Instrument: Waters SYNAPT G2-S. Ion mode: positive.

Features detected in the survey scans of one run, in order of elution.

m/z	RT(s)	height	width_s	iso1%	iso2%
199.144	88	3.6e3	16	-	-
504.981	88	3.1e3	7	-	-
489.008	88	2.3e3	4	-	-
824.763	88	1.4e3	21	-	-
419.313	88	1.3e3	35	-	-
212.103	88	1.2e3	9	-	-
550.488	88	1.2e3	5	-	-
318.278	88	9.9e2	6	-	-
258.169	89	4.7e3	29	-	-
178.133	89	2.3e3	8	-	-
351.130	89	1.4e3	4	-	-
329.073	90	3.9e3	15	-	-
231.112	90	3.0e3	15	-	-
158.096	90	2.5e3	17	-	-
214.085	90	2.2e3	9	-	-
132.102	90	1.9e3	6	-	-
203.052	91	6.6e3	10	-	-
220.961	91	2.2e3	5	-	-
705.487	91	2.0e3	6	-	-
353.314	91	1.6e3	8	-	-
655.378	91	1.6e3	17	-	-
923.423	91	1.6e3	8	-	-
401.264	91	1.2e3	4	-	-
332.973	91	1.2e3	8	-	-
459.271	91	1.1e3	8	-	-
316.210	92	3.6e3	23	-	-
307.042	92	3.3e3	20	-	-
897.724	92	2.4e3	60	-	-
721.490	92	2.2e3	8	-	-
489.314	92	1.6e3	37	-	-
176.107	92	1.5e3	7	-	-
423.195	92	1.5e3	6	-	-
245.149	93	6.5e3	18	-	-
857.692	93	4.2e3	37	-	-
855.678	93	3.5e3	15	-	-
327.997	93	3.5e3	9	-	-
816.646	93	3.1e3	23	-	-
607.148	93	2.0e3	4	-	-
765.503	93	1.7e3	22	-	-
312.023	93	1.6e3	6	-	-
1001.683	93	1.5e3	32	-	-
693.458	93	1.5e3	14	-	-
899.739	93	1.5e3	10	-	-
659.476	93	1.4e3	32	-	-
585.285	93	1.3e3	10	-	-
339.130	93	1.1e3	5	-	-
843.676	94	5.6e3	36	-	-
226.107	94	5.3e3	21	-	-
1098.234	94	4.9e3	24	51	-
817.660	94	4.2e3	38	-	-
225.123	94	2.4e3	19	-	-
1189.773	94	1.7e3	40	-	-
677.460	94	1.6e3	13	-	-
1128.308	94	1.6e3	58	-	-
753.471	94	1.3e3	5	-	-
357.240	94	1.3e3	19	-	-
228.123	94	1.3e3	6	-	-
605.133	95	6.8e3	12	22	-
621.108	95	5.2e3	7	26	-
982.271	95	3.9e3	50	-	-
707.481	95	2.2e3	27	-	-
872.711	95	1.9e3	37	88	-
146.118	95	1.9e3	7	-	-
1057.290	95	1.7e3	33	-	-
895.709	95	1.7e3	37	-	-
429.086	95	1.6e3	50	-	-
849.612	95	1.2e3	6	-	-
441.295	95	1.2e3	12	-	-
777.560	95	1.1e3	12	-	-
845.690	97	3.9e3	14	-	-
853.164	97	2.4e3	27	53	-
735.512	97	2.2e3	57	-	-
707.127	97	1.6e3	18	-	-
763.543	97	1.4e3	12	-	-
403.107	97	1.4e3	15	-	-
1089.570	97	1.3e3	8	-	-
164.053	98	7.9e3	9	-	-
869.692	98	4.1e3	36	-	-
327.076	98	2.6e3	59	-	-
813.629	98	2.5e3	14	-	-
749.521	98	2.5e3	26	-	-
780.147	98	2.3e3	23	-	-
883.707	98	2.2e3	39	64	-
355.069	98	2.1e3	54	-	-
724.218	98	1.9e3	23	-	-
399.249	98	1.9e3	76	-	-
706.129	98	1.6e3	20	-	-
1129.310	98	1.6e3	46	103	72
735.137	98	1.6e3	31	-	-
733.535	98	1.6e3	16	-	-
1081.255	98	1.3e3	14	-	-
898.726	98	1.3e3	11	-	-
518.997	98	1.3e3	4	-	-
306.241	98	1.2e3	12	-	-
637.464	98	1.1e3	12	-	-
318.226	99	3.5e3	24	-	-
803.646	99	3.3e3	37	-	-
197.092	99	2.2e3	21	-	-
891.662	99	2.1e3	39	-	-
957.674	99	1.9e3	40	-	-
